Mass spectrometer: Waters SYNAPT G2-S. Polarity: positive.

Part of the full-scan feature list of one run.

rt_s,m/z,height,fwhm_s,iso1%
1196,331.215,3.2e2,1,-
1196,279.092,2.2e2,4,-
1196,447.269,2.0e2,1,-
1196,345.286,2.0e2,5,-
1196,331.712,3.1e2,2,-
1197,111.092,2.4e2,3,-
1197,298.108,2.1e2,2,-
1197,513.308,2.1e2,5,-
1198,331.212,2.8e2,2,-
1198,463.242,2.5e2,1,-
1199,274.179,2.7e2,2,-
1199,448.253,3.8e2,1,-
1200,492.280,2.4e2,2,-
1200,158.013,2.2e2,3,-
1200,170.129,2.2e2,4,-
1200,331.717,1.9e2,1,-
1201,189.058,1.9e2,1,-
1201,331.217,3.7e2,1,-
1201,361.178,2.5e2,1,-
1201,421.236,2.3e2,1,-
1201,558.317,2.8e2,1,-
1201,104.071,2.1e2,2,-
1201,634.313,2.1e2,2,-
1202,279.094,2.6e2,1,-
1202,244.642,2.3e2,3,-
1202,136.062,2.1e2,2,-
1202,150.113,2.2e2,1,-
1202,331.215,2.5e2,2,-
1203,205.663,2.0e2,2,-
1204,345.281,4.1e2,2,-
1204,176.128,2.0e2,5,-
1204,634.317,2.8e2,1,-
1204,175.625,2.7e2,3,-
1204,447.244,4.0e2,2,-
1204,463.246,2.5e2,1,-
1205,171.113,3.9e2,1,-
1207,140.003,2.3e2,2,-
1207,688.151,2.0e2,5,-
1208,158.997,4.3e2,3,-
1208,292.138,2.0e2,3,-
1208,170.128,2.9e2,3,-
1209,158.998,4.1e2,3,-
1209,194.117,2.4e2,4,-
1209,421.234,2.2e2,2,-
1209,274.179,2.7e2,3,-
1210,463.246,1.9e2,1,-
1210,331.211,3.8e2,1,-
1211,175.625,4.3e2,4,-
1211,447.274,1.9e2,1,-
1212,477.259,2.6e2,1,-
1212,171.115,2.0e2,1,-
1212,477.263,2.1e2,1,-
1213,513.311,2.3e2,1,-
1213,292.139,2.3e2,1,-
1213,324.207,2.0e2,2,-
1213,171.149,3.4e2,1,-
1214,170.127,2.6e2,1,-
1214,448.254,2.8e2,2,-
1215,205.665,2.5e2,2,-
1215,345.279,2.1e2,1,-
1215,147.010,3.4e2,1,-
1215,365.208,2.1e2,1,-
1216,291.134,3.9e2,1,-
1216,492.278,3.0e2,2,-
1216,170.129,2.6e2,4,-
1216,150.113,2.4e2,1,-
1216,194.120,2.4e2,3,-
1216,147.012,3.0e2,1,-
1216,308.232,1.9e2,1,-
1216,171.112,2.3e2,1,-
1216,244.642,2.2e2,2,-
1216,477.259,2.7e2,1,-
1217,158.996,4.2e2,7,-
1217,463.246,2.2e2,2,-
1220,244.644,2.8e2,2,-
1220,448.254,2.3e2,4,-
1220,558.320,2.0e2,3,-
1221,279.092,2.0e2,4,-
1221,634.314,2.0e2,4,-
1222,513.305,2.0e2,1,-
1222,194.117,2.4e2,3,-
1222,448.255,4.2e2,1,-
1222,158.013,2.2e2,1,-
1222,331.212,3.7e2,1,-
1222,447.275,2.4e2,2,-
1223,150.113,2.8e2,2,-
1223,59.061,1.9e2,2,-
1224,492.282,2.1e2,1,-
1224,447.271,2.7e2,1,-
1225,308.707,1.9e2,3,-
1225,111.092,2.7e2,1,-
1225,331.715,2.5e2,1,-
1225,274.180,2.9e2,4,-
1225,331.212,2.7e2,2,-
1225,244.642,2.0e2,2,-
1226,492.279,4.2e2,1,-
1227,104.072,2.1e2,2,-
1227,325.158,2.8e2,1,-
1227,331.215,2.7e2,2,-
1227,171.113,2.6e2,2,-
